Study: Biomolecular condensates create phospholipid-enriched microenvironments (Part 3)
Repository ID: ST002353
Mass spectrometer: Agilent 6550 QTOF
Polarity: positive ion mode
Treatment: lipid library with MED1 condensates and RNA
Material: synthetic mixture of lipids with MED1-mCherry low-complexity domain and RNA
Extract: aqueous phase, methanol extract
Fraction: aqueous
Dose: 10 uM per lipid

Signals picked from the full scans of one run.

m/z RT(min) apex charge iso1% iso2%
181.117 25.99 1.7e4 - - -
155.101 25.99 1.6e4 - - -
193.117 25.99 1.5e4 - - -
242.170 25.99 1.4e4 - - -
195.169 25.99 1.3e4 - - -
253.241 25.99 1.1e4 - - -
247.163 25.99 1.0e4 - - -
199.090 25.99 9.9e3 - - -
250.107 25.99 8.8e3 - - -
297.273 25.99 7.0e3 - - -
346.010 26.00 5.0e4 - - -
121.064 26.00 1.0e4 - - -
191.144 26.00 9.4e3 - - -
346.005 26.02 4.9e4 - - -
263.231 26.02 4.8e4 - - -
162.094 26.02 3.6e4 - - -
204.108 26.02 3.5e4 - - -
247.125 26.02 3.0e4 - - -
342.221 26.02 2.8e4 - - -
181.044 26.02 2.4e4 - - -
323.180 26.02 2.4e4 - - -
259.193 26.02 2.0e4 - - -
261.216 26.02 1.3e4 - - -
270.171 26.02 1.3e4 - - -
281.169 26.02 1.3e4 - - -
121.046 26.02 1.2e4 - - -
181.153 26.02 1.2e4 - - -
281.204 26.02 1.2e4 - - -
233.148 26.02 1.2e4 - - -
281.243 26.02 1.1e4 - - -
232.149 26.02 1.1e4 - - -
279.224 26.02 1.1e4 - - -
241.174 26.02 9.8e3 - - -
217.153 26.02 8.7e3 - - -
643.167 26.02 7.9e3 - - -
169.116 26.02 7.9e3 - - -
150.022 26.02 7.8e3 - - -
285.130 26.02 7.3e3 - - -
209.148 26.04 5.0e4 - - -
115.034 26.04 4.7e4 - - -
269.169 26.04 3.8e4 - - -
347.177 26.04 3.4e4 - - -
195.096 26.04 3.2e4 - - -
328.207 26.04 3.1e4 - - -
137.054 26.04 2.8e4 - - -
291.260 26.04 2.5e4 - - -
187.091 26.04 2.3e4 - - -
197.076 26.04 2.1e4 - - -
214.085 26.04 1.9e4 - - -
127.070 26.04 1.8e4 - - -
171.096 26.04 1.8e4 - - -
289.243 26.04 1.6e4 - - -
213.107 26.04 1.6e4 - - -
223.119 26.04 1.5e4 - - -
265.209 26.04 1.4e4 - - -
123.075 26.04 1.3e4 - - -
275.251 26.04 1.2e4 - - -
163.106 26.04 1.1e4 - - -
231.168 26.04 9.3e3 - - -
233.110 26.04 9.3e3 - - -
297.220 26.04 9.2e3 - - -
121.058 26.04 9.2e3 - - -
270.138 26.04 9.0e3 - - -
305.258 26.04 8.7e3 - - -
273.177 26.04 7.9e3 - - -
139.112 26.05 8.0e3 - - -
333.168 26.07 3.1e4 - - -
163.076 26.07 2.4e4 - - -
420.331 26.07 2.2e4 - - -
214.091 26.07 1.9e4 - - -
292.200 26.07 1.5e4 - - -
232.156 26.07 1.1e4 - - -
215.164 26.07 1.0e4 - - -
177.057 26.07 1.0e4 - - -
211.206 26.07 1.0e4 - - -
297.279 26.07 7.1e3 - - -
141.086 26.09 3.7e4 - - -
295.099 26.09 3.3e4 - - -
177.083 26.09 3.3e4 - - -
261.103 26.09 2.9e4 - - -
138.087 26.09 2.6e4 - - -
205.153 26.09 2.3e4 - - -
283.261 26.09 1.5e4 - - -
187.067 26.09 1.4e4 - - -
167.101 26.09 1.3e4 - - -
185.149 26.09 1.3e4 - - -
99.039 26.09 1.1e4 - - -
261.179 26.09 1.1e4 - - -
173.083 26.09 1.1e4 - - -
133.045 26.09 1.0e4 - - -
250.183 26.09 9.0e3 - - -
278.257 26.09 8.9e3 - - -
199.127 26.09 7.9e3 - - -
296.218 26.10 3.8e4 - - -
137.060 26.10 2.8e4 - - -
303.201 26.10 2.1e4 - - -
287.237 26.10 1.6e4 - - -
281.250 26.10 1.2e4 - - -
313.147 26.10 1.1e4 - - -
269.134 26.12 5.2e4 - - -
279.186 26.12 4.6e4 - - -
267.118 26.12 4.1e4 - - -
215.123 26.12 3.8e4 - - -
213.143 26.12 2.4e4 - - -
280.158 26.12 1.5e4 - - -
279.263 26.12 1.5e4 - - -
132.061 26.12 1.5e4 - - -
201.084 26.12 1.4e4 - - -
256.185 26.12 1.3e4 - - -
267.225 26.12 1.1e4 - - -
143.101 26.12 1.1e4 - - -
137.091 26.12 1.0e4 - - -
143.075 26.12 7.5e3 - - -
149.054 26.14 4.6e4 - - -
267.153 26.14 4.6e4 - - -
160.055 26.14 3.6e4 - - -
224.123 26.14 3.4e4 - - -
107.044 26.14 3.3e4 - - -
282.274 26.14 2.4e4 - - -
341.192 26.14 2.3e4 - - -
255.227 26.14 2.2e4 - - -
267.189 26.14 2.1e4 - - -
199.164 26.14 2.1e4 - - -
191.101 26.14 2.0e4 - - -
153.085 26.14 1.8e4 - - -
195.132 26.14 1.8e4 - - -
261.236 26.14 1.7e4 - - -
310.120 26.14 1.5e4 - - -
245.184 26.14 1.4e4 - - -
340.209 26.14 1.4e4 - - -
282.239 26.14 1.4e4 - - -
275.231 26.14 1.3e4 - - -
179.101 26.14 1.2e4 - - -
211.126 26.14 1.2e4 - - -
109.060 26.14 1.2e4 - - -
177.122 26.14 1.2e4 - - -
211.164 26.14 1.2e4 - - -
217.116 26.14 1.2e4 - - -
211.199 26.14 1.1e4 - - -
177.050 26.14 1.0e4 - - -
207.133 26.14 9.5e3 - - -
303.263 26.14 9.4e3 - - -
167.065 26.14 8.9e3 - - -
190.102 26.14 8.7e3 - - -
207.096 26.14 7.8e3 - - -
267.125 26.15 4.3e4 - - -
247.131 26.15 2.8e4 - - -
289.249 26.15 1.8e4 - - -
109.102 26.15 1.7e4 - - -
247.227 26.15 1.5e4 - - -
195.175 26.15 1.4e4 - - -
242.176 26.15 1.4e4 - - -
279.230 26.15 1.2e4 - - -
239.233 26.15 9.7e3 - - -
249.180 26.17 3.9e4 - - -
249.216 26.17 3.6e4 - - -
205.081 26.17 2.4e4 - - -
306.125 26.17 2.1e4 - - -
189.083 26.17 1.9e4 - - -
175.106 26.17 1.7e4 - - -
292.193 26.17 1.5e4 - - -
201.107 26.17 1.4e4 - - -
239.193 26.17 1.4e4 - - -
236.092 26.17 1.2e4 - - -
102.087 26.17 1.1e4 - - -
119.082 26.17 9.1e3 - - -
167.137 26.17 7.5e3 - - -
155.071 26.20 3.6e4 - - -
204.115 26.20 3.6e4 - - -
195.103 26.20 3.3e4 - - -
213.150 26.20 2.5e4 - - -
281.175 26.20 1.5e4 - - -
251.129 26.20 1.3e4 - - -
261.243 26.22 1.8e4 - - -
201.089 26.22 1.4e4 - - -
340.215 26.22 1.4e4 - - -
240.168 26.22 1.3e4 - - -
263.238 26.23 4.9e4 - - -
149.061 26.23 4.7e4 - - -
249.222 26.23 3.8e4 - - -
107.050 26.23 3.4e4 - - -
227.161 26.23 2.8e4 - - -
227.202 26.23 2.7e4 - - -
280.164 26.23 1.6e4 - - -
247.206 26.23 1.5e4 - - -
265.215 26.23 1.5e4 - - -
227.130 26.23 1.4e4 - - -
270.176 26.23 1.4e4 - - -
228.233 26.23 1.2e4 - - -
223.097 26.23 9.9e3 - - -
143.081 26.23 9.5e3 - - -
119.088 26.23 8.5e3 - - -
163.040 26.25 3.7e4 - - -
255.233 26.25 2.4e4 - - -
205.087 26.25 2.3e4 - - -
255.160 26.25 2.3e4 - - -
171.102 26.25 1.9e4 - - -
258.177 26.25 1.4e4 - - -
283.266 26.25 1.3e4 - - -
217.122 26.25 1.3e4 - - -
303.270 26.25 1.0e4 - - -
105.034 26.25 8.8e3 - - -
166.095 26.25 8.8e3 - - -
305.263 26.25 7.8e3 - - -
267.160 26.27 4.5e4 - - -
162.100 26.27 3.7e4 - - -
239.128 26.27 2.7e4 - - -
220.143 26.27 2.6e4 - - -
127.076 26.27 1.8e4 - - -
211.099 26.27 1.8e4 - - -
261.222 26.27 1.5e4 - - -
177.128 26.27 1.3e4 - - -
275.166 26.27 1.2e4 - - -
133.051 26.27 1.2e4 - - -
271.205 26.27 1.0e4 - - -
183.139 26.27 8.7e3 - - -
280.197 26.27 8.5e3 - - -
139.112 26.27 8.1e3 - - -
342.227 26.30 2.7e4 - - -
203.141 26.30 2.5e4 - - -
241.217 26.30 2.5e4 - - -
210.194 26.30 2.3e4 - - -
205.160 26.30 2.3e4 - - -
95.086 26.30 2.0e4 - - -
155.108 26.30 1.9e4 - - -
195.139 26.30 1.8e4 - - -
279.269 26.30 1.6e4 - - -
190.108 26.30 1.1e4 - - -
231.174 26.30 1.0e4 - - -
143.107 26.30 1.0e4 - - -
274.203 26.30 9.0e3 - - -
323.135 26.32 3.1e4 - - -
153.092 26.32 2.0e4 - - -
175.112 26.32 2.0e4 - - -
239.199 26.32 1.5e4 - - -
282.245 26.32 1.4e4 - - -
181.160 26.32 1.3e4 - - -
268.228 26.32 1.3e4 - - -
250.114 26.32 1.1e4 - - -
344.209 26.32 9.2e3 - - -
255.195 26.32 8.7e3 - - -
305.270 26.32 8.0e3 - - -
255.124 26.33 5.3e4 - - -
141.092 26.33 3.7e4 - - -
323.186 26.33 2.7e4 - - -
219.104 26.33 1.9e4 - - -
211.133 26.33 1.2e4 - - -
275.257 26.33 1.2e4 - - -
341.198 26.35 2.4e4 - - -
213.113 26.35 1.7e4 - - -
210.157 26.35 1.1e4 - - -
278.264 26.35 9.9e3 - - -
291.267 26.37 2.4e4 - - -
183.102 26.37 2.2e4 - - -
267.195 26.37 2.1e4 - - -
236.098 26.37 1.4e4 - - -
123.081 26.37 1.4e4 - - -
121.064 26.37 1.2e4 - - -
253.247 26.37 1.1e4 - - -
102.092 26.37 1.1e4 - - -
199.097 26.37 1.1e4 - - -
153.056 26.37 8.5e3 - - -
279.193 26.38 4.5e4 - - -
269.175 26.38 4.1e4 - - -
215.129 26.38 4.0e4 - - -
213.186 26.38 2.2e4 - - -
310.127 26.38 1.7e4 - - -
233.191 26.38 1.5e4 - - -
249.148 26.38 1.2e4 - - -
247.169 26.38 1.1e4 - - -
191.144 26.38 1.0e4 - - -
215.164 26.38 1.0e4 - - -
170.090 26.38 9.6e3 - - -
207.139 26.38 9.6e3 - - -
241.180 26.38 8.6e3 - - -
179.144 26.40 1.2e4 - - -
247.095 26.40 1.1e4 - - -
229.180 26.40 1.0e4 - - -
250.189 26.40 9.7e3 - - -
181.087 26.40 9.5e3 - - -
115.040 26.42 5.0e4 - - -
138.092 26.42 2.8e4 - - -
197.082 26.42 2.2e4 - - -
132.067 26.42 1.6e4 - - -
167.107 26.42 1.3e4 - - -
173.089 26.42 1.2e4 - - -
197.119 26.42 1.0e4 - - -
122.097 26.42 9.6e3 - - -
233.117 26.42 9.4e3 - - -
273.185 26.42 7.8e3 - - -
269.140 26.43 5.4e4 - - -
219.174 26.43 3.3e4 - - -
261.110 26.43 3.1e4 - - -
199.170 26.43 2.0e4 - - -
259.198 26.43 1.9e4 - - -
207.175 26.43 1.8e4 - - -
121.051 26.43 1.1e4 - - -
223.098 26.43 1.0e4 - - -
207.103 26.43 8.4e3 - - -
177.089 26.45 3.3e4 - - -
313.195 26.45 2.7e4 - - -
187.097 26.45 2.2e4 - - -
269.248 26.45 2.1e4 - - -
275.238 26.45 1.4e4 - - -
211.170 26.45 1.2e4 - - -
109.066 26.45 1.1e4 - - -
281.211 26.45 1.1e4 - - -
449.289 26.45 1.0e4 - - -
205.122 26.45 9.4e3 - - -
238.226 26.47 4.6e4 - - -
249.186 26.47 4.0e4 - - -
265.254 26.47 3.4e4 - - -
344.116 26.47 2.6e4 - - -
191.107 26.47 2.2e4 - - -
137.097 26.47 1.0e4 - - -
243.166 26.48 9.2e3 - - -
165.056 26.50 5.1e4 - - -
315.153 26.50 2.3e4 - - -
193.123 26.50 1.8e4 - - -
111.081 26.50 1.1e4 - - -
233.155 26.50 1.0e4 - - -
149.054 26.52 4.3e4 - - -
255.226 26.52 2.3e4 - - -
199.163 26.52 2.0e4 - - -
352.227 26.52 1.8e4 - - -
314.090 26.52 1.6e4 - - -
283.260 26.52 1.4e4 - - -
121.045 26.52 1.1e4 - - -
247.163 26.52 1.0e4 - - -
331.183 26.52 8.4e3 - - -
155.065 26.53 3.3e4 - - -
227.154 26.53 2.7e4 - - -
333.162 26.53 2.6e4 - - -
291.261 26.53 2.4e4 - - -
255.152 26.53 2.3e4 - - -
282.273 26.53 2.3e4 - - -
187.091 26.53 2.3e4 - - -
193.116 26.53 1.6e4 - - -
331.122 26.53 1.6e4 - - -
363.153 26.53 1.5e4 - - -
256.185 26.53 1.3e4 - - -
195.168 26.53 1.3e4 - - -
275.230 26.53 1.2e4 - - -
123.075 26.53 1.2e4 - - -
181.153 26.53 1.1e4 - - -
102.086 26.53 1.1e4 - - -
270.137 26.53 9.4e3 - - -
197.112 26.53 9.4e3 - - -
305.266 26.53 8.6e3 - - -
174.077 26.55 3.7e4 - - -
358.225 26.55 1.4e4 - - -
99.045 26.55 1.2e4 - - -
269.209 26.55 1.1e4 - - -
167.072 26.55 9.2e3 - - -
271.201 26.55 9.0e3 - - -
209.147 26.57 5.1e4 - - -
346.004 26.57 4.6e4 - - -
215.122 26.57 3.9e4 - - -
323.129 26.57 3.2e4 - - -
331.094 26.57 2.9e4 - - -
344.109 26.57 2.5e4 - - -
341.192 26.57 2.4e4 - - -
323.179 26.57 2.3e4 - - -
241.210 26.57 2.3e4 - - -
420.327 26.57 2.1e4 - - -
270.200 26.57 2.0e4 - - -
287.230 26.57 1.5e4 - - -
253.172 26.57 1.4e4 - - -
191.137 26.57 9.3e3 - - -
181.051 26.58 2.5e4 - - -
282.280 26.58 2.5e4 - - -
181.123 26.58 1.4e4 - - -
268.163 26.58 9.0e3 - - -
203.134 26.61 2.4e4 - - -
205.153 26.61 2.3e4 - - -
189.082 26.61 2.2e4 - - -
282.238 26.61 1.4e4 - - -
179.101 26.61 1.3e4 - - -
211.198 26.61 1.0e4 - - -
249.179 26.63 3.8e4 - - -
177.083 26.63 3.3e4 - - -
328.206 26.63 3.1e4 - - -
356.238 26.63 2.7e4 - - -
205.081 26.63 2.4e4 - - -
163.069 26.63 2.4e4 - - -
181.044 26.63 2.2e4 - - -
153.085 26.63 2.0e4 - - -
211.092 26.63 1.7e4 - - -
155.101 26.63 1.7e4 - - -
181.117 26.63 1.3e4 - - -
185.148 26.63 1.3e4 - - -
270.169 26.63 1.2e4 - - -
249.140 26.63 1.2e4 - - -
281.243 26.63 1.0e4 - - -
241.139 26.63 9.5e3 - - -
278.258 26.63 8.8e3 - - -
255.117 26.65 5.4e4 - - -
165.049 26.65 4.8e4 - - -
267.118 26.65 4.1e4 - - -
204.108 26.65 3.3e4 - - -
